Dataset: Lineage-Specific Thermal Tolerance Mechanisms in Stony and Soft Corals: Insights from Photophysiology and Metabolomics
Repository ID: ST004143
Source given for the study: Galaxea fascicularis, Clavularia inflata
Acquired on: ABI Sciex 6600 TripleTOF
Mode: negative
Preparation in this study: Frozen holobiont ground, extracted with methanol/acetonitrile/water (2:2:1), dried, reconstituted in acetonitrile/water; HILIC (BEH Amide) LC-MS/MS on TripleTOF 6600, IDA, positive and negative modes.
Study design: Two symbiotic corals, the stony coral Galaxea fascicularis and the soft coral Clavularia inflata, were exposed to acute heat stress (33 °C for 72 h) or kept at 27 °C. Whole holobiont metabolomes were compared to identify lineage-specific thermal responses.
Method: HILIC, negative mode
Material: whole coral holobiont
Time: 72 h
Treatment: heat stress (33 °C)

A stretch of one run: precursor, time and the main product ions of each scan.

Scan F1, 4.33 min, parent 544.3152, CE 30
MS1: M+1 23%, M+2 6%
130.090:9 189.066:9 544.314:100

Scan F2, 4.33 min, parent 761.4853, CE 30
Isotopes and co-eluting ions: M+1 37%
59.013:5 176.093:100 293.173:12

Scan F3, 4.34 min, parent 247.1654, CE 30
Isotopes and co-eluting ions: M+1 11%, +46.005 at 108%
130.088:100

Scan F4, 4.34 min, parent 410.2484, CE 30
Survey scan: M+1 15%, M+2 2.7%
59.015:100 130.089:30 175.542:8 176.091:20

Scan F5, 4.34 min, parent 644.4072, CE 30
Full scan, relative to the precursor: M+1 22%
59.015:9 175.544:1 176.092:100

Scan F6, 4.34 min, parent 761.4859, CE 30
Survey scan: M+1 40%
59.014:3 176.092:100 293.169:13

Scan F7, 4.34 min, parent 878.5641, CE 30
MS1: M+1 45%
59.015:2 176.092:100 293.171:54 410.252:8 527.328:8

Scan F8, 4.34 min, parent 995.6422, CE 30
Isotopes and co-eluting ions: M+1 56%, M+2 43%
59.015:2 176.092:70 293.172:72 410.247:13 410.275:1 527.332:100 644.398:17 644.448:2 761.468:1

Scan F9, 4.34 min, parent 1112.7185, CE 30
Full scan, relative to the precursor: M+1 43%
176.092:24 293.171:46 410.252:11 527.287:2 527.327:100 644.412:76 644.474:1 644.520:1 761.452:7 761.493:46 878.533:1 878.571:7 878.627:2

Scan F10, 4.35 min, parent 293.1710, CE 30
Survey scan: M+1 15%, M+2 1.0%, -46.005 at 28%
59.014:100

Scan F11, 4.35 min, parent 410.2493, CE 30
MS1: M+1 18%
59.015:100 102.059:3 164.075:2 176.091:16

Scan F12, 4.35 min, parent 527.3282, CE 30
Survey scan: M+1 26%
59.014:47 102.055:1 176.092:100

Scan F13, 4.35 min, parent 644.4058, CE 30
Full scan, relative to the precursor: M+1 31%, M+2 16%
59.014:12 176.093:100

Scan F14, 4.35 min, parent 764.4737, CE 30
59.015:1 60.995:10 134.079:12 176.089:35 177.100:12 178.071:100 178.102:26 179.072:15 179.091:2 294.178:6 295.162:24 295.171:15

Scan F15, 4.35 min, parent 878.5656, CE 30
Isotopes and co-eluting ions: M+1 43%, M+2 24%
59.014:2 176.092:100 293.172:49 410.251:7 527.328:7

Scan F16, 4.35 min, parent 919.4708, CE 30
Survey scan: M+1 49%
176.092:16 217.003:100 293.170:28 334.082:48 410.251:8 451.158:9 527.333:9

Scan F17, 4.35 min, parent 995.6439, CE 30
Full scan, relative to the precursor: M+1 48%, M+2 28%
176.092:77 293.171:78 410.249:20 527.330:100 644.409:14 761.480:1 995.644:2

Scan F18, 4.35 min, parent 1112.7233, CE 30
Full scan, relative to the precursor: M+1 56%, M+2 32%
176.092:17 293.174:22 410.252:8 527.328:100 644.402:70 644.460:2 761.489:50 761.535:2 878.536:3 878.570:4

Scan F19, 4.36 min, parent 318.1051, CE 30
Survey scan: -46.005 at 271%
59.014:100 157.037:25 201.027:50

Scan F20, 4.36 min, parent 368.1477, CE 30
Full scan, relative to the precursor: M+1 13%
66.005:4 153.094:61 161.066:47 171.098:100 171.111:19

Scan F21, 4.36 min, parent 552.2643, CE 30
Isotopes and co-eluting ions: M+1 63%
59.013:2 200.387:1 201.025:100

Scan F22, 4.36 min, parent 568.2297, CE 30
217.002:100 217.025:9

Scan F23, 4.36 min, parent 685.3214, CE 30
173.013:1 216.999:100

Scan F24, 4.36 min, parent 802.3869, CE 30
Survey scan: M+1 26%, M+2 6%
217.003:100 334.088:12

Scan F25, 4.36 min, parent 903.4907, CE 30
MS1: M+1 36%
201.025:100 318.083:33 318.108:98 435.174:8 435.194:20

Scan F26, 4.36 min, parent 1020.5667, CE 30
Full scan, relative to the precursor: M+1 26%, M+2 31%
201.023:39 318.107:100 552.248:13 552.264:42 552.284:19 669.322:21 669.345:14

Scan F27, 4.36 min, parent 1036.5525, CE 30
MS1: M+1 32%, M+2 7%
217.006:75 334.081:100 334.097:13 451.147:46 451.171:23 568.234:65 568.245:35 568.262:70 685.314:10 685.351:10

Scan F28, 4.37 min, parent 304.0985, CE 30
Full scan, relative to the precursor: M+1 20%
96.996:48 115.086:21 129.027:83 130.088:100 143.003:12

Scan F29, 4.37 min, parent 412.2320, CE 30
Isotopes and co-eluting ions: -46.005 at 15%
59.017:44 60.996:44 61.016:100

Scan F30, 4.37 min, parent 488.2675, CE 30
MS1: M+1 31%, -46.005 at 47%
145.063:6 216.133:27 396.264:56 458.264:100

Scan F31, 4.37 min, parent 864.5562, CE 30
162.074:56 162.087:15 272.344:7 279.159:100

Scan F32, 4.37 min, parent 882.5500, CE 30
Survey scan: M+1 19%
176.089:15 176.098:10 178.070:100 178.091:5 179.070:34 180.075:22 295.149:31

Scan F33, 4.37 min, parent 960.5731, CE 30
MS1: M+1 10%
141.016:72 258.097:100 374.983:13 375.178:47 492.262:61

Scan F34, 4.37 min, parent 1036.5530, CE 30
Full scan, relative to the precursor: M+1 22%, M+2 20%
217.002:64 217.019:17 334.084:100 451.163:40 568.245:27 685.332:15

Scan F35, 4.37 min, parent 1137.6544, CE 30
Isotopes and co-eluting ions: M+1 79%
201.028:13 318.091:24 318.107:16 552.257:98 669.332:100 669.362:12

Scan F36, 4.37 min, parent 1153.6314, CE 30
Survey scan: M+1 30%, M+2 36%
334.084:20 451.158:16 568.228:91 568.286:14 685.322:100 802.382:4 802.404:12 802.421:4

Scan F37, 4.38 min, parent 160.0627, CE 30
74.024:100

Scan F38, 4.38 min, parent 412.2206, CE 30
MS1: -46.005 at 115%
59.016:87 60.995:100

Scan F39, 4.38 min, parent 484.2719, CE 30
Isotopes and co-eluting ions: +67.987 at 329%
440.247:100

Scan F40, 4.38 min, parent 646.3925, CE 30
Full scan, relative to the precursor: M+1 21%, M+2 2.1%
59.014:47 60.993:11 134.081:4 176.091:67 177.090:4 177.099:11 178.072:100 178.098:1 178.106:4

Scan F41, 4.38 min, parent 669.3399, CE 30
201.021:100

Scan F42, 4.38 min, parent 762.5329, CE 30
59.015:4 176.092:100 177.096:26 293.172:7 294.177:5

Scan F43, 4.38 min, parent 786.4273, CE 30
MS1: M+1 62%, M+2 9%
59.013:3 176.096:3 201.022:100 318.099:14 318.117:12

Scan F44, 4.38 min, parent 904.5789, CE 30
176.093:78 201.028:100 202.022:57 293.174:78 318.106:54 319.109:58 553.259:36

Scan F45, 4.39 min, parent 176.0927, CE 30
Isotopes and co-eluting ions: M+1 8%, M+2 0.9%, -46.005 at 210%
59.016:100

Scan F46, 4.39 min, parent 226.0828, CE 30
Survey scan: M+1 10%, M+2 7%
41.996:8 59.015:67 96.012:13 109.042:9 127.052:10 128.037:5 130.090:100 145.061:31

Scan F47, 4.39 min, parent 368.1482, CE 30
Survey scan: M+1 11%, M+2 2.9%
112.041:2 161.068:6 171.102:100

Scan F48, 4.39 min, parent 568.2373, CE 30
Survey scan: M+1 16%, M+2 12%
173.014:2 217.003:100

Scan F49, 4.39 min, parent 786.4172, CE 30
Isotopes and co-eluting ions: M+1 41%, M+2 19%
201.025:100 318.105:34

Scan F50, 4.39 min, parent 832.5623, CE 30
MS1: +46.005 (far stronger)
130.088:29 247.165:100

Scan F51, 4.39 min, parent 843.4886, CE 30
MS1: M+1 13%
141.017:100 258.094:87 374.997:34

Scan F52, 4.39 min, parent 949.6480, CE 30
130.089:23 247.167:100

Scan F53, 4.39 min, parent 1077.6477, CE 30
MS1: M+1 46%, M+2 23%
141.012:60 258.096:76 374.994:24 492.238:28 609.346:77 1017.599:100

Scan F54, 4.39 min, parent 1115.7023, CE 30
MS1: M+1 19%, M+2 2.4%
295.151:82 413.214:49 527.332:14 528.331:62 529.310:100 529.352:14 530.303:21 646.400:80 647.372:23 647.416:46 762.502:41 763.476:50 764.461:54 764.492:25

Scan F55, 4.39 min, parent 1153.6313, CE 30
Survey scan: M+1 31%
217.005:28 334.084:45 451.164:7 568.233:23 685.316:39 685.338:53 802.397:100

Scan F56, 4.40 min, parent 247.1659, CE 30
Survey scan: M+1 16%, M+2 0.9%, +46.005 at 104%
130.088:100

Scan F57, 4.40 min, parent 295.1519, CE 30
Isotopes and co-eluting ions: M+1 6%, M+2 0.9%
59.016:41 60.018:9 60.995:100 61.021:30 116.073:23 130.087:45

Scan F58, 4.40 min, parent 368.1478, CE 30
65.997:2 138.055:11 153.086:4 161.073:8 171.101:100 171.125:12

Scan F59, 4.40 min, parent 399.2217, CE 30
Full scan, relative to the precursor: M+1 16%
114.051:38 114.061:100 115.039:75

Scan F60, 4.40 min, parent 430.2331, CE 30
172.107:16 288.082:100 400.222:81

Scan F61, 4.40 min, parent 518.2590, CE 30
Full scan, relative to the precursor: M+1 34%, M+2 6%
139.087:10 171.071:6 171.081:7 186.116:2 201.090:14 269.126:10 334.172:6 456.262:36 456.288:10 488.245:64 488.268:5 518.266:100

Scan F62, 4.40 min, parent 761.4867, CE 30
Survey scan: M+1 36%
59.014:4 176.092:100 293.169:10

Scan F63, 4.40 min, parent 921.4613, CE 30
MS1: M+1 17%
174.987:11 176.092:78 217.000:50 218.008:25 391.140:100 508.212:85 625.288:21

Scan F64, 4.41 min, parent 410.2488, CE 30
59.014:100 176.091:13 221.152:5 236.102:4

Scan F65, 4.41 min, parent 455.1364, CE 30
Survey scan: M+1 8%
129.017:100

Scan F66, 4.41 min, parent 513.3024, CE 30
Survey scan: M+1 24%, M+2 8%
130.090:5 239.139:6 257.154:2 257.166:2 513.309:100

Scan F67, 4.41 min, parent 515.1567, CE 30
111.006:6 111.014:1 129.021:26 131.040:3 149.048:4 193.075:13 261.052:15 323.104:7 455.140:100 471.223:8 471.249:17 471.262:8 485.275:3

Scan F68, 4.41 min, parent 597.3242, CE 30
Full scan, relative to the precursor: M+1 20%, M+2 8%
240.142:5 258.145:20 482.268:6 597.326:100

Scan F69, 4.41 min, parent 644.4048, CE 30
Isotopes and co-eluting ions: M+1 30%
59.014:13 176.092:100 293.163:1

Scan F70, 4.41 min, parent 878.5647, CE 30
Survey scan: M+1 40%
59.015:2 176.091:100 176.122:1 293.171:41 410.246:7 410.268:1 527.330:4

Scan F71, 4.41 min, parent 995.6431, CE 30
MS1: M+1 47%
176.093:72 293.174:57 293.202:8 410.245:18 527.333:100 644.386:5 644.397:19 644.425:5

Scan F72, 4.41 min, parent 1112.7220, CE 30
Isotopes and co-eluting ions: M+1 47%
176.090:35 293.150:3 293.172:54 410.240:16 527.317:38 527.340:50 644.406:90 644.433:100 761.476:24 761.496:60

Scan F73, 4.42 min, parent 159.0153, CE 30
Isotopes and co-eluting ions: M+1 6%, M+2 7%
42.001:8 59.014:100 69.031:21 71.994:16

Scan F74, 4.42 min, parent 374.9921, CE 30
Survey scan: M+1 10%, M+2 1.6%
59.014:19 173.013:54 217.007:100 217.139:13

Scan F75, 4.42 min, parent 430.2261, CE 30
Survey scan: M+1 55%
130.090:5 288.071:100 343.190:15 356.231:31 400.212:73

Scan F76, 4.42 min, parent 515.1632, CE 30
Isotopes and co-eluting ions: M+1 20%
89.028:4 111.006:11 129.020:31 149.045:13 261.065:5 279.074:30 323.101:7 455.140:100 455.163:9 471.221:18 471.254:50

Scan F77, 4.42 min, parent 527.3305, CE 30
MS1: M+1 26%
59.014:67 176.093:100

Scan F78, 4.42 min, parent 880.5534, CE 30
60.993:3 61.001:1 176.092:9 177.100:13 178.074:100 295.150:45 412.240:13 529.321:23

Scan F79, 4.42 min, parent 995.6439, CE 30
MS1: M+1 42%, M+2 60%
176.093:67 293.168:61 410.260:28 527.323:100 527.355:29 644.408:85

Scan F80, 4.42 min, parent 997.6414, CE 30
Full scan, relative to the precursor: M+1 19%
176.086:48 178.059:22 178.073:65 293.180:56 295.160:72 412.227:44 529.305:100 529.334:50 646.382:64

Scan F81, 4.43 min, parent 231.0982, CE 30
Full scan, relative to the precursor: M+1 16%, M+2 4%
58.031:16 74.024:54 101.069:100 127.094:12

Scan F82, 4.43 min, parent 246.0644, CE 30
142.964:100

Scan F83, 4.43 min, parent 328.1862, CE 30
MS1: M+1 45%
127.086:33 130.086:100

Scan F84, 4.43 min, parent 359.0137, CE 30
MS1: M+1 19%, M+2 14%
59.015:50 156.978:10 173.014:14 201.023:21 217.002:100

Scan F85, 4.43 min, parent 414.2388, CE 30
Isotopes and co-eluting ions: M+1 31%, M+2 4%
130.090:31 186.118:4 272.100:33 283.148:5 414.243:100

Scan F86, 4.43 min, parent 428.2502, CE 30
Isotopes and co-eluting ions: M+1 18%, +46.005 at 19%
130.082:4 186.125:22 428.247:100

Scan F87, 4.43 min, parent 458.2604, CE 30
59.015:6 396.241:32 414.234:25 428.259:100 458.254:26

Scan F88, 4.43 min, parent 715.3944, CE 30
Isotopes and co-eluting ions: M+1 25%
247.162:1 685.381:6 715.396:100

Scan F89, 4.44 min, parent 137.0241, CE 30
92.027:100 137.025:37

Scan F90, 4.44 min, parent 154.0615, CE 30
79.957:100

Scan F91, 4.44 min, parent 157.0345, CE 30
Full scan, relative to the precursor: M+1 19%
58.836:12 59.015:100
